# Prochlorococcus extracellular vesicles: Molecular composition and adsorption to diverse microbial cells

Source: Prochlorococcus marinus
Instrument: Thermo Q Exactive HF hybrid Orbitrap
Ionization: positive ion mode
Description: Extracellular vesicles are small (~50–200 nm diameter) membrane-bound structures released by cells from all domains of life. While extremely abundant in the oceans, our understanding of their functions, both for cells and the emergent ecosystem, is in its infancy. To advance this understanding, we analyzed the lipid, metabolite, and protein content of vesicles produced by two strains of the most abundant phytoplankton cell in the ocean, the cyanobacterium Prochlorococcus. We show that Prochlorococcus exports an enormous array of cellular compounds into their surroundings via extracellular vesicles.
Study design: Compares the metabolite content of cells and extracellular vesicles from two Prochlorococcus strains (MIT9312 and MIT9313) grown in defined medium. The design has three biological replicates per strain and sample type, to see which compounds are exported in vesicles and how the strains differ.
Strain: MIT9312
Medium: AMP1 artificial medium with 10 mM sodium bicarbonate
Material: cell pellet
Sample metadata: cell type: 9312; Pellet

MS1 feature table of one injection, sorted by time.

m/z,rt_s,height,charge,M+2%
391.495,111,1.1e5,-,-
391.745,111,1.1e5,-,-
451.625,111,9.4e4,-,-
404.264,111,9.2e4,-,-
444.271,111,9.1e4,-,-
406.343,111,8.5e4,-,-
504.576,111,7.7e4,-,-
296.046,111,6.7e4,-,-
883.536,111,6.5e4,-,-
498.804,111,5.4e5,2,-
376.313,111,5.2e5,2,-
483.647,111,4.9e5,3,-
885.552,111,4.2e5,1,-
708.512,111,4.1e5,1,-
698.499,111,3.7e5,1,-
766.516,111,3.5e5,1,-
750.407,111,3.2e5,1,55
372.279,111,3.0e5,2,-
758.222,111,2.8e5,-,-
332.871,111,2.3e5,3,-
684.203,111,2.3e5,-,-
334.729,111,2.1e5,-,-
305.132,111,1.9e5,-,-
292.192,111,1.9e5,-,-
405.273,111,1.9e5,-,-
327.080,111,1.9e5,-,-
685.204,111,1.8e5,1,-
702.214,111,1.7e5,-,-
578.039,111,1.7e5,3,-
884.444,111,1.4e5,1,-
788.554,111,1.3e5,-,-
832.240,111,1.2e5,1,-
776.232,111,1.2e5,-,-
607.391,111,1.1e5,-,-
395.242,111,1.1e5,-,-
794.550,111,8.9e4,-,-
169.980,111,8.0e4,-,-
793.548,111,6.6e4,-,-
702.413,112,5.7e5,1,-
583.377,112,4.6e5,2,-
670.468,112,4.1e5,1,-
554.442,112,3.7e5,1,-
445.636,112,3.5e5,3,-
732.468,112,2.8e5,1,-
628.194,112,2.8e5,1,33
554.176,112,2.6e5,1,-
741.555,112,2.6e5,1,36
551.425,112,2.5e5,-,-
759.222,112,2.2e5,1,-
889.511,112,2.1e5,-,-
662.470,112,2.1e5,-,-
723.589,112,1.9e5,-,-
724.966,112,1.8e5,2,-
582.473,112,1.8e5,-,-
503.887,112,1.7e5,2,-
667.951,112,1.6e5,-,-
870.433,112,1.6e5,1,-
769.585,112,1.5e5,-,-
588.447,112,1.5e5,-,-
858.483,112,1.4e5,1,-
760.520,112,1.4e5,-,-
586.438,112,1.0e5,-,-
517.903,112,8.7e4,-,-
694.494,112,8.6e4,-,-
746.510,112,8.3e4,-,-
567.364,112,8.1e4,-,-
452.337,113,6.1e5,1,-
190.050,113,4.2e5,-,-
429.240,113,2.5e5,-,-
441.788,113,2.3e5,2,-
890.517,113,2.1e5,-,-
279.158,113,1.2e5,-,-
294.861,113,1.2e5,-,-
293.095,113,1.2e5,-,-
567.419,113,1.1e5,-,-
444.375,113,1.0e5,-,-
284.213,113,9.7e4,-,-
165.071,113,8.0e4,-,-
610.184,113,8.0e4,-,-
300.200,113,6.7e4,-,-
138.055,113,5.8e4,-,-
531.390,114,4.8e5,1,-
351.243,114,1.9e5,3,-
213.033,114,1.8e5,-,-
454.293,114,1.2e5,-,-
425.775,114,1.1e5,-,-
236.164,114,8.0e4,-,-
440.410,115,3.6e5,1,-
468.441,115,3.1e5,1,-
142.119,115,1.6e5,-,-
534.421,115,1.2e5,-,-
549.409,115,9.3e4,-,-
585.429,115,9.0e4,-,-
384.772,115,8.5e4,-,-
761.522,115,8.4e4,-,-
607.255,115,7.2e4,-,-
214.100,115,5.8e4,-,-
723.507,116,6.3e5,-,-
253.064,116,4.5e5,-,-
716.531,116,4.1e5,1,-
